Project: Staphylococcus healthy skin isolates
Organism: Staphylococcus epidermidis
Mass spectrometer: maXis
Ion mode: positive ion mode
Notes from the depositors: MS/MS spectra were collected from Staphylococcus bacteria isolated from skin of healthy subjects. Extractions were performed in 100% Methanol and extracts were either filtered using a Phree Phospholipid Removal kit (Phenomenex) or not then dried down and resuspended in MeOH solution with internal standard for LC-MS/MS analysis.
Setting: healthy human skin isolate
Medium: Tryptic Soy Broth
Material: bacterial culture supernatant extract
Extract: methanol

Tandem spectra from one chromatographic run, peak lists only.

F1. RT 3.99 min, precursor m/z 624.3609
-----
[101.0660] 8
[162.0544] 8
[175.0874] 8
[183.1515] 15
[213.0912] 9
[219.1363] 8
[227.1067] 8
[227.9229] 7
[229.1558] 90
[230.1060] 14
[241.0566] 8
[245.1304] 10
[247.9337] 8
[269.9331] 11
[276.1327] 7
[283.0887] 8
[283.1276] 14
[284.1292] 9
[311.2054] 8
[344.1838] 11
[353.9596] 12
[382.1688] 9
[393.9718] 17
[496.0430] 7
[540.0054] 15
[558.0177] 9
[559.3842] 7
[622.0257] 100
-----

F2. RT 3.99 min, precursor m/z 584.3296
-----
[116.0701] 45
[169.1355] 28
[183.1484] 59
[197.1603] 30
[211.1392] 75
[217.1200] 20
[229.1200] 23
[229.1538] 47
[230.1171] 40
[231.1218] 100
[232.1219] 29
[242.1521] 22
[244.1249] 42
[245.1249] 39
[247.1298] 21
[259.1199] 72
[315.1458] 23
[326.2113] 64
[327.2192] 42
[342.1648] 21
[344.1773] 25
[356.1408] 20
[356.1718] 73
[360.1866] 62
[361.1960] 17
[455.2576] 24
[469.2527] 75
[584.3307] 39
-----

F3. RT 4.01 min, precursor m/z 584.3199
-----
[117.0736] 10
[132.0977] 12
[163.0586] 15
[175.0574] 10
[183.1473] 82
[211.1437] 61
[212.1475] 24
[229.1339] 10
[231.1190] 61
[232.1302] 25
[243.1569] 9
[245.1232] 26
[259.1192] 83
[260.1188] 10
[266.1140] 9
[326.2076] 100
[327.2117] 25
[342.1724] 12
[344.1794] 34
[356.1679] 26
[360.1853] 27
[379.2420] 10
[422.1896] 11
[422.2392] 14
[423.2354] 10
[469.2543] 62
[470.2538] 18
[584.3174] 30
-----

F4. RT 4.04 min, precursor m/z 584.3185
-----
[96.0834] 19
[116.0689] 24
[167.0840] 21
[169.1289] 29
[183.1451] 51
[185.1595] 25
[211.1410] 38
[213.1611] 22
[227.1042] 33
[230.1121] 30
[231.1221] 82
[241.1319] 23
[241.1572] 35
[244.1262] 22
[259.1218] 44
[266.1460] 19
[313.1359] 20
[326.2012] 77
[327.2110] 46
[337.2161] 20
[342.1695] 20
[342.2029] 23
[344.1844] 100
[356.1783] 49
[360.1913] 52
[441.2776] 22
[469.2476] 22
[565.2703] 22
-----

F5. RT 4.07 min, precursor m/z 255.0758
-----
[125.0063] 12
[163.0684] 12
[181.0421] 7
[181.0800] 15
[182.0562] 8
[197.1314] 8
[209.0281] 9
[209.0678] 16
[210.0721] 6
[212.1304] 9
[227.0121] 5
[227.0789] 100
[228.0746] 13
[250.9000] 3
-----

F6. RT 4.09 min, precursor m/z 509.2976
-----
[86.1017] 4
[105.0300] 4
[116.0707] 21
[117.0726] 3
[129.0539] 3
[147.0569] 4
[183.1515] 7
[211.1408] 8
[213.1384] 3
[229.1555] 25
[239.1387] 4
[244.1163] 5
[245.1093] 5
[255.1087] 3
[281.1471] 100
[282.1541] 11
[283.1087] 6
[326.2026] 10
[327.2124] 5
[366.2417] 8
[367.2375] 4
[394.2329] 80
[395.1712] 4
[395.2354] 12
[509.3012] 19
-----

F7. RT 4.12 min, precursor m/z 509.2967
-----
[86.0980] 23
[116.0677] 19
[133.0589] 14
[183.1493] 22
[209.1204] 16
[211.1432] 18
[214.1362] 22
[215.1383] 23
[217.1268] 23
[226.1180] 15
[227.1072] 23
[227.1134] 21
[229.1554] 84
[230.1573] 55
[245.1086] 24
[245.1290] 16
[261.1325] 30
[281.1477] 100
[301.1211] 30
[325.1380] 17
[358.0510] 18
[394.2401] 65
[395.2388] 21
[398.1762] 18
[410.1803] 17
[472.2837] 15
[507.2415] 16
[509.2939] 42
-----

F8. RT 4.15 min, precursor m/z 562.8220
-----
[116.0648] 46
[167.1203] 31
[171.1253] 28
[182.1079] 31
[185.1624] 26
[199.0840] 29
[199.1421] 60
[200.1095] 44
[201.1218] 27
[211.1422] 45
[217.1295] 33
[223.1611] 29
[227.0820] 62
[229.1516] 31
[244.1229] 82
[245.1333] 53
[248.1176] 26
[263.1414] 29
[285.1215] 59
[342.1787] 28
[344.1747] 100
[359.2048] 31
[375.2306] 34
[388.2011] 27
[427.2607] 32
[455.2638] 33
[456.2577] 26
[466.2441] 33
-----

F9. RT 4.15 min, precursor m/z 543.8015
-----
[116.0693] 100
[117.0700] 19
[136.0542] 13
[162.0857] 15
[183.1241] 12
[190.0988] 13
[200.1389] 12
[207.1096] 23
[208.1156] 15
[215.1233] 11
[226.1244] 14
[227.1089] 12
[229.1588] 63
[250.0874] 14
[252.0715] 41
[253.1515] 12
[308.1972] 17
[310.1582] 14
[311.0612] 12
[356.1529] 12
[375.0798] 13
[385.2495] 13
[407.2499] 18
[424.4743] 17
[427.2053] 13
[432.2082] 12
[528.1771] 17
[543.7992] 27
-----

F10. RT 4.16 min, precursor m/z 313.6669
-----
[87.1033] 6
[109.1024] 3
[116.0696] 45
[117.0763] 4
[123.0905] 4
[160.0497] 15
[165.1271] 3
[167.1256] 3
[178.0585] 20
[179.0617] 3
[183.1489] 11
[188.0462] 11
[195.0594] 4
[200.1628] 21
[205.0742] 9
[206.0551] 31
[207.0561] 4
[211.1297] 5
[212.1524] 4
[218.0831] 4
[240.1335] 4
[255.1069] 3
[256.1227] 5
[273.1335] 100
[274.1371] 19
[295.2228] 12
[301.1290] 41
[302.1328] 4
-----

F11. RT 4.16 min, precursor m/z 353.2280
-----
[184.1545] 10
[225.1047] 10
[226.0890] 15
[226.1255] 8
[237.1218] 3
[238.0626] 10
[240.1512] 8
[244.1391] 10
[261.0208] 14
[267.1018] 9
[270.1109] 6
[273.0945] 9
[277.1676] 9
[293.0748] 9
[322.1118] 6
[324.1960] 9
[335.1101] 10
[340.0726] 12
[342.1869] 6
[351.1046] 8
[351.2045] 21
[353.2268] 100
-----

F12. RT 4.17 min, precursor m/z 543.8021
-----
[116.0694] 62
[130.0636] 30
[207.1273] 37
[208.1099] 58
[211.1425] 43
[217.1272] 61
[229.1099] 27
[229.1538] 100
[233.1443] 30
[235.1482] 28
[244.1241] 34
[245.1296] 36
[252.0804] 41
[271.1834] 31
[292.1526] 27
[294.1839] 36
[301.1622] 35
[317.1869] 25
[326.2112] 88
[343.1896] 26
[348.1687] 25
[382.1018] 30
[395.1786] 30
[409.2076] 35
[480.4918] 29
[506.1951] 28
[541.2951] 29
[542.2941] 28
-----

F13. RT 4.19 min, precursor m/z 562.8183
-----
[116.0762] 27
[167.0956] 36
[171.1376] 35
[195.1075] 29
[199.1092] 33
[199.1427] 33
[223.1048] 23
[227.0975] 51
[229.1311] 50
[229.1532] 82
[230.1133] 64
[230.1709] 28
[245.1304] 50
[246.1482] 27
[259.1004] 27
[308.0824] 22
[326.1725] 50
[342.1770] 45
[344.1772] 100
[358.1219] 29
[359.2097] 23
[361.1707] 22
[370.1416] 24
[427.2807] 35
[455.2913] 25
[456.2618] 25
[463.7600] 23
[472.2165] 22
-----

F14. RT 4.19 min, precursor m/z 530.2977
-----
[116.0735] 17
[118.0877] 11
[155.0847] 12
[166.0863] 10
[182.0537] 11
[185.0868] 9
[197.1271] 14
[199.1136] 9
[205.1194] 10
[206.1201] 9
[210.1541] 10
[229.1554] 100
[233.0882] 10
[245.1846] 9
[255.1131] 20
[265.1074] 13
[273.1723] 9
[282.0751] 9
[302.1535] 9
[327.2037] 10
[370.1919] 12
[376.2227] 15
[380.1624] 12
[417.1791] 11
[470.2076] 10
[486.0814] 10
[510.2289] 9
[530.2914] 32
-----

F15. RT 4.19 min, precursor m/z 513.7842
-----
[110.0747] 27
[116.0684] 27
[129.0703] 23
[148.0640] 26
[171.1433] 21
[172.1148] 21
[197.0299] 21
[199.1432] 39
[215.1399] 27
[217.1168] 25
[229.0972] 40
[229.1513] 62
[233.1353] 26
[240.0602] 23
[242.1506] 24
[245.1143] 100
[246.1080] 22
[253.1381] 21
[296.1971] 35
[310.1270] 21
[310.1577] 23
[342.1349] 21
[356.1486] 26
[375.2579] 24
[380.1541] 21
[408.2355] 23
[469.2252] 21
[471.2708] 24
-----

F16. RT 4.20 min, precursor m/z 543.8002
-----
[116.0712] 100
[118.0443] 5
[120.0658] 4
[183.1215] 4
[190.1002] 6
[215.1296] 5
[227.1170] 8
[229.1534] 49
[230.1466] 6
[233.1381] 26
[245.1243] 10
[254.2068] 4
[255.1184] 5
[261.1350] 22
[283.1086] 11
[326.1997] 4
[337.1634] 4
[340.1661] 5
[358.1855] 4
[365.1652] 4
[368.9755] 4
[386.1830] 8
[420.1666] 5
[420.6530] 4
[471.2794] 4
[473.2683] 4
[505.2535] 5
[533.2499] 9
-----

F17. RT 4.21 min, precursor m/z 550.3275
-----
[147.1115] 22
[148.1167] 23
[166.0866] 22
[183.1467] 41
[227.1751] 29
[228.1311] 61
[229.1474] 37
[230.1130] 29
[245.0932] 22
[245.1208] 31
[246.0874] 21
[246.1334] 27
[256.1620] 19
[260.1951] 37
[261.2062] 19
[274.0489] 21
[313.2284] 23
[326.2064] 27
[341.2151] 23
[359.1740] 26
[365.1796] 25
[373.2736] 31
[387.1698] 100
[407.1920] 20
[454.3092] 25
[457.0857] 20
[500.2734] 37
[501.2538] 29
-----

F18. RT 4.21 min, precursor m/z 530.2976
-----
[127.0866] 11
[177.1068] 19
[195.1490] 11
[229.1505] 100
[230.1631] 13
[237.1188] 13
[243.1401] 11
[244.1339] 23
[246.0252] 10
[254.2080] 26
[255.1058] 17
[266.1228] 11
[271.1417] 24
[302.1534] 11
[322.2025] 10
[335.1458] 10
[342.1291] 10
[362.3008] 10
[369.3078] 11
[376.2369] 12
[397.2316] 10
[399.2044] 13
[411.1922] 11
[437.6646] 10
[501.2268] 11
[527.1791] 10
[528.1569] 12
[530.2963] 73
-----

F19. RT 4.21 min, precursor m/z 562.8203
-----
[116.0680] 23
[118.0853] 39
[130.0571] 23
[182.1257] 18
[185.0881] 22
[193.1279] 18
[198.1297] 17
[199.1061] 35
[199.1440] 45
[209.0970] 18
[217.1363] 19
[221.0906] 18
[229.0959] 21
[229.1506] 76
[245.1185] 25
[247.1250] 20
[259.1176] 20
[315.1736] 19
[326.1593] 40
[326.2052] 32
[342.1744] 24
[344.1828] 100
[360.1859] 34
[455.2659] 52
[460.2155] 18
[527.3245] 18
[538.3008] 18
[542.2205] 20
-----

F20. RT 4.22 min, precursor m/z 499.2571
-----
[116.0610] 22
[118.0881] 11
[137.1015] 10
[183.1507] 10
[195.0959] 12
[215.1253] 20
[229.1475] 19
[230.1593] 15
[234.1345] 12
[242.1494] 12
[243.1109] 100
[244.1164] 34
[245.0933] 13
[256.0832] 15
[266.1668] 11
[267.1323] 19
[270.1187] 10
[271.0663] 11
[271.1107] 60
[283.0761] 13
[292.0813] 11
[329.1464] 13
[366.1993] 43
[367.2114] 10
[368.1591] 36
[457.1239] 11
[496.2608] 13
[499.2535] 39
-----

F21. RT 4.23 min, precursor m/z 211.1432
-----
[98.0582] 5
[107.0856] 4
[148.1136] 4
[164.1135] 5
[175.1467] 3
[183.1482] 11
[211.1408] 100
-----

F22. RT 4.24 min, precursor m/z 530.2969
-----
[116.0726] 18
[127.0887] 14
[156.0819] 12
[177.0952] 10
[183.1421] 12
[186.1270] 10
[197.1591] 11
[213.0773] 11
[223.1054] 12
[229.1524] 100
[230.1617] 15
[231.1298] 10
[239.1112] 11
[239.2130] 11
[243.0374] 10
[267.1585] 15
[279.1498] 12
[294.1846] 11
[299.1408] 10
[302.1493] 27
[324.2312] 12
[330.1855] 10
[420.2401] 10
[447.1537] 12
[447.2667] 13
[512.3075] 10
[528.2755] 10
[530.2981] 51
-----

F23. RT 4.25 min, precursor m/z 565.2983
-----
[101.0705] 7
[115.0800] 6
[118.0881] 7
[120.0829] 8
[171.1478] 7
[181.0998] 5
[193.0584] 8
[193.0937] 28
[199.1059] 6
[199.1458] 13
[215.1377] 5
[217.1416] 5
[221.0911] 21
[222.0935] 6
[223.1092] 7
[226.1186] 14
[229.1226] 7
[229.1505] 7
[230.1133] 100
[231.1094] 9
[244.1291] 5
[269.1845] 9
[339.1971] 11
[342.1814] 10
[344.1823] 23
[371.1622] 6
[446.2050] 6
[468.2362] 6
-----

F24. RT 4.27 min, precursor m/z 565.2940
-----
[171.1482] 18
[187.1155] 6
[193.0964] 43
[199.1147] 6
[213.0814] 7
[221.0907] 19
[222.1019] 9
[222.8481] 6
[226.1127] 8
[229.1533] 19
[230.1118] 100
[242.1530] 6
[245.1310] 6
[276.1191] 6
[284.1024] 6
[318.1395] 7
[335.1208] 6
[339.2062] 11
[343.2044] 7
[344.1280] 6
[344.1798] 24
[345.1763] 13
[405.2097] 6
[455.2720] 8
[468.2467] 21
[472.2912] 11
[504.2699] 6
[559.2761] 9
-----

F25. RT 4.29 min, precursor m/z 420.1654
-----
[105.0376] 12
[113.0736] 14
[116.0747] 22
[163.0634] 14
[176.0694] 25
[183.1525] 15
[227.1172] 14
[229.0869] 12
[229.1528] 17
[230.1183] 12
[231.1261] 44
[232.1170] 12
[241.1301] 21
[244.1289] 14
[246.0546] 17
[248.0913] 23
[252.1277] 13
[253.1002] 14
[256.1008] 18
[261.0773] 29
[278.1819] 14
[293.1386] 17
[305.1128] 17
[335.1237] 14
[371.1594] 14
[374.1443] 20
[418.2384] 12
[420.1617] 100
-----

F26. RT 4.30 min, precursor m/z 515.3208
-----
[116.0635] 32
[120.0812] 23
[147.0650] 16
[174.1252] 25
[175.1283] 25
[211.1446] 17
[212.1232] 16
[215.1385] 86
[218.1480] 21
[229.1614] 43
[245.1143] 100
[246.1176] 40
[249.1438] 15
[267.1187] 16
[273.1971] 59
[274.1974] 16
[277.1008] 19
[301.1929] 36
[302.1947] 28
[306.1120] 15
[337.2278] 20
[342.1864] 46
[343.1932] 19
[351.1399] 16
[359.2127] 17
[374.1593] 23
[512.1921] 16
[515.3179] 36
-----

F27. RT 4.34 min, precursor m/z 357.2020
-----
[86.0986] 28
[116.0725] 7
[132.1037] 14
[162.0244] 12
[164.1037] 7
[177.0795] 7
[179.0514] 10
[183.1263] 9
[183.1569] 16
[183.1693] 15
[184.0864] 8
[185.0799] 6
[199.0887] 14
[200.0968] 11
[228.1663] 11
[229.1139] 10
[229.1528] 100
[230.1545] 15
[247.1178] 50
[251.1223] 6
[275.1097] 48
[276.1176] 13
[282.1462] 7
[323.2056] 7
[338.9989] 7
[350.1845] 7
[355.2093] 7
[355.2794] 8
-----

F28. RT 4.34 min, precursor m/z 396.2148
-----
[86.0962] 9
[118.0839] 9
[174.0553] 8
[183.1518] 24
[188.0490] 11
[194.1130] 9
[199.0872] 8
[212.0522] 11
[229.1513] 100
[235.0844] 9
[240.0538] 13
[246.0251] 11
[258.0625] 15
[258.1234] 10
[259.0706] 10
[266.1306] 9
[273.1418] 11
[276.0116] 10
[279.2044] 19
[316.1388] 12
[323.1413] 9
[325.1422] 97
[326.1387] 20
[329.1868] 8
[348.1825] 9
[353.1385] 23
[394.1670] 21
[394.3048] 8
-----

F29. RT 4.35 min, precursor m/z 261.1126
-----
[120.0794] 18
[136.0724] 22
[177.0843] 14
[217.0268] 22
[233.1348] 32
[237.1171] 18
[261.1118] 100
-----

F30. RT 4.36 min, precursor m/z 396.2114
-----
[116.0694] 15
[132.1047] 9
[153.0945] 11
[175.0835] 9
[183.0702] 8
[183.1476] 10
[189.0710] 9
[197.1277] 8
[203.0536] 9
[211.1424] 20
[212.1096] 17
[212.1503] 8
[229.0840] 10
[229.1570] 100
[230.1529] 18
[231.0873] 11
[231.1260] 9
[240.0546] 15
[254.0930] 8
[257.0821] 8
[258.0588] 23
[259.0751] 8
[292.1318] 9
[301.9971] 10
[302.0909] 9
[309.2302] 8
[325.1309] 52
[353.1375] 20
-----

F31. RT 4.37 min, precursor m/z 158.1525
-----
[102.0911] 19
[158.1545] 100
-----

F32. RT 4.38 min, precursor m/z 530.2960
-----
[154.0895] 7
[155.0802] 6
[188.0463] 13
[200.0658] 7
[201.0424] 7
[205.0867] 8
[206.0443] 6
[229.0970] 9
[229.1530] 100
[230.1627] 34
[231.1627] 6
[232.1499] 6
[237.1029] 6
[243.1383] 6
[244.1382] 6
[245.1855] 7
[251.1338] 7
[273.1262] 12
[274.1371] 16
[296.0895] 6
[301.1277] 9
[303.0607] 7
[303.1884] 6
[310.1042] 9
[326.1942] 5
[493.1967] 6
[526.7955] 7
[530.2959] 26
-----

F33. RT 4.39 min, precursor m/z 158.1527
-----
[102.0887] 30
[158.1525] 100
-----

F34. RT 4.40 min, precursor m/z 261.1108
-----
[161.0370] 88
[201.0943] 100
[233.1667] 75
-----

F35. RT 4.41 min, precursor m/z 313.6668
-----
[86.0949] 4
[116.0703] 81
[117.0738] 3
[166.1232] 6
[178.0644] 3
[183.1208] 4
[183.1499] 14
[188.0427] 18
[189.0759] 3
[194.0821] 3
[205.0703] 11
[205.7704] 3
[206.0552] 13
[207.0566] 5
[211.1445] 5
[231.1180] 9
[232.1231] 5
[245.0669] 4
[259.1120] 4
[273.1341] 100
[274.1418] 11
[296.2278] 3
[301.1290] 38
[302.1393] 8
-----

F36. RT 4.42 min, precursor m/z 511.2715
-----
[132.1044] 29
[147.1144] 33
[171.1483] 24
[195.0808] 31
[199.1455] 59
[211.1507] 33
[229.1509] 56
[245.1146] 100
[250.1080] 29
[273.1356] 45
[280.1363] 23
[283.1916] 28
[295.1359] 24
[296.2463] 31
[299.1735] 29
[305.0290] 22
[307.0680] 21
[324.1349] 29
[342.1847] 44
[352.1925] 22
[368.2085] 21
[372.1988] 23
[378.0987] 26
[398.1915] 21
[414.3000] 20
[424.2155] 31
[455.2485] 24
[486.2677] 22
-----

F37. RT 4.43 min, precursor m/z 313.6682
-----
[86.1017] 7
[86.1096] 8
[116.0381] 13
[116.0718] 100
[117.0735] 16
[120.0629] 5
[182.0871] 10
[183.1496] 25
[187.9997] 7
[200.1413] 8
[200.1665] 16
[201.1255] 6
[205.0689] 14
[205.9480] 6
[206.0589] 10
[211.1496] 15
[231.1104] 10
[260.0712] 5
[273.1320] 38
[274.1435] 15
[281.9788] 6
[285.1656] 5
[285.9297] 6
[294.2029] 7
[301.1298] 74
[302.0914] 5
[302.1362] 12
[303.0684] 7
-----

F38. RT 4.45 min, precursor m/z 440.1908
-----
[87.0970] 3
[116.0723] 10
[167.0554] 14
[185.0696] 14
[195.0517] 9
[212.0546] 3
[213.0676] 8
[215.0735] 3
[215.1521] 3
[229.1469] 10
[244.1203] 4
[263.1995] 4
[280.0810] 3
[280.1428] 66
[281.1237] 3
[281.1485] 10
[289.1608] 3
[293.1881] 3
[307.1677] 4
[308.1364] 100
[309.0850] 4
[309.1448] 17
[310.1448] 6
[324.2264] 4
[325.2290] 4
[330.1552] 4
[403.1693] 4
[440.1895] 15
-----

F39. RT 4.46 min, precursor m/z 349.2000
-----
[132.0997] 17
[183.1348] 9
[211.1407] 9
[219.1734] 5
[223.1373] 7
[228.9727] 8
[229.1537] 100
[230.1541] 8
[231.1232] 67
[232.1237] 17
[232.2277] 3
[235.1445] 6
[259.0805] 8
[259.1149] 51
[260.1141] 17
[276.2259] 6
[279.2067] 10
[281.1354] 8
[293.1317] 7
[308.1955] 8
[328.1591] 7
[330.1548] 7
[347.1613] 8
[349.1978] 15
-----

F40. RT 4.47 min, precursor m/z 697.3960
-----
[165.0990] 12
[195.0775] 11
[198.0762] 11
[200.1373] 22
[229.1546] 100
[231.1206] 52
[244.1248] 11
[245.0758] 12
[247.0833] 14
[259.1297] 18
[260.0941] 12
[263.1413] 10
[308.2071] 11
[326.2072] 14
[356.1723] 16
[439.2863] 25
[456.7632] 13
[467.0823] 10
[469.2578] 22
[470.2631] 12
[470.2896] 20
[471.0910] 10
[484.2227] 10
[493.3068] 11
[554.2711] 18
[561.2100] 10
[583.3397] 10
[697.3886] 18
-----

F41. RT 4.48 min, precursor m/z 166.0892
-----
[121.0870] 64
[124.0913] 100
[143.9974] 69
[162.0076] 100
-----

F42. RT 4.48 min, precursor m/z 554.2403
-----
[132.1052] 5
[136.0808] 5
[168.0456] 5
[195.0495] 6
[200.1310] 9
[229.1263] 6
[229.1504] 6
[230.1097] 10
[231.1792] 5
[235.1260] 6
[244.1375] 6
[245.1145] 9
[263.1445] 7
[264.1108] 48
[265.1191] 17
[292.1078] 100
[293.1092] 21
[312.1880] 7
[326.2020] 12
[342.1360] 5
[360.1908] 9
[361.1378] 6
[361.1924] 5
[376.1921] 7
[379.2354] 5
[387.1227] 5
[409.2357] 5
[485.2336] 5
-----

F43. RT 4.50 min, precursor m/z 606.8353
-----
[101.0717] 5
[160.1144] 9
[199.1031] 9
[200.1100] 5
[217.1356] 5
[227.1008] 20
[229.1259] 5
[229.1625] 5
[245.1151] 5
[259.1776] 8
[261.1222] 4
[287.1748] 9
[326.1694] 7
[342.1815] 19
[344.1779] 100
[345.1828] 24
[346.1896] 6
[371.2244] 4
[455.2524] 9
[456.2672] 6
[457.2742] 4
[472.2283] 6
[473.3009] 5
[555.3217] 4
[583.3279] 25
[584.3264] 6
[585.3337] 5
[605.3036] 5
-----

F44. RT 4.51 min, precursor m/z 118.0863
-----
[118.0550] 14
[118.0847] 100
[118.3897] 3
-----

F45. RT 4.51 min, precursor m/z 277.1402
-----
[105.0589] 14
[167.0699] 41
[168.0622] 35
[185.0702] 21
[186.7929] 13
[188.8861] 20
[196.8091] 13
[213.0614] 20
[219.0550] 30
[233.1247] 7
[251.0747] 16
[259.0690] 13
[277.1373] 100
-----

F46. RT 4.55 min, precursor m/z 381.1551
-----
[105.0294] 10
[106.0311] 8
[154.0862] 7
[160.0510] 5
[169.0550] 8
[178.0610] 7
[182.0873] 5
[206.0556] 15
[207.0613] 6
[229.0754] 5
[229.1516] 8
[230.1618] 8
[231.1267] 7
[245.1287] 5
[273.1317] 27
[276.0570] 7
[293.0947] 7
[293.1641] 5
[295.1152] 12
[301.1036] 15
[308.0255] 11
[316.1953] 5
[325.0257] 9
[347.1022] 6
[348.1860] 12
[379.2037] 6
[379.2970] 12
[381.1551] 100
-----

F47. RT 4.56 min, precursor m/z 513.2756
-----
[116.0821] 6
[127.0895] 7
[148.0666] 6
[164.0880] 7
[169.1446] 6
[199.1439] 13
[217.1291] 6
[218.1152] 8
[227.1117] 8
[233.1620] 10
[244.1251] 9
[245.1109] 100
[246.1130] 15
[279.1578] 7
[295.1559] 10
[301.1407] 6
[306.1422] 7
[337.2145] 6
[342.1805] 9
[343.1840] 7
[358.2101] 6
[372.1211] 6
[389.2124] 9
[398.1755] 7
[455.2684] 8
[487.9803] 7
[511.2748] 7
[511.3490] 6
-----

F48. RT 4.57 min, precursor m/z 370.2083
-----
[116.0704] 19
[132.0828] 17
[160.0307] 15
[160.0490] 34
[170.0158] 12
[178.0152] 22
[178.0585] 16
[183.1431] 15
[188.0520] 19
[201.1288] 19
[206.0458] 15
[211.0456] 20
[211.1454] 36
[217.0646] 26
[229.1520] 100
[230.1593] 22
[231.1539] 39
[255.1282] 28
[258.0633] 18
[264.0800] 14
[265.0256] 12
[273.1295] 75
[274.1435] 42
[280.1562] 20
[301.1327] 37
[350.0332] 16
[368.1508] 12
[368.1989] 21
-----

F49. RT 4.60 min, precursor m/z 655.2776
-----
[155.0443] 5
[169.1288] 6
[183.1500] 6
[199.0489] 5
[203.1266] 6
[211.1450] 5
[212.1395] 6
[219.1140] 5
[227.0983] 6
[229.1511] 17
[244.1311] 15
[245.1213] 8
[256.1312] 5
[308.2002] 6
[329.1621] 7
[332.1483] 5
[379.2003] 5
[464.2181] 10
[473.2008] 6
[523.2307] 7
[537.2063] 8
[596.2657] 13
[597.2643] 18
[652.4047] 8
[652.7983] 5
[653.3179] 5
[653.4022] 9
[655.2736] 100
-----

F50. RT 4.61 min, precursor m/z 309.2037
-----
[101.1047] 61
[147.1195] 100
[171.1174] 46
[213.0704] 74
[240.0862] 36
[240.1464] 41
[245.1479] 49
[252.2046] 64
[260.1149] 40
[272.1629] 27
[280.1227] 93
[289.1735] 71
[307.2963] 45
-----

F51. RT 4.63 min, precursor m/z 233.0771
-----
[176.0598] 5
[233.0764] 100
-----
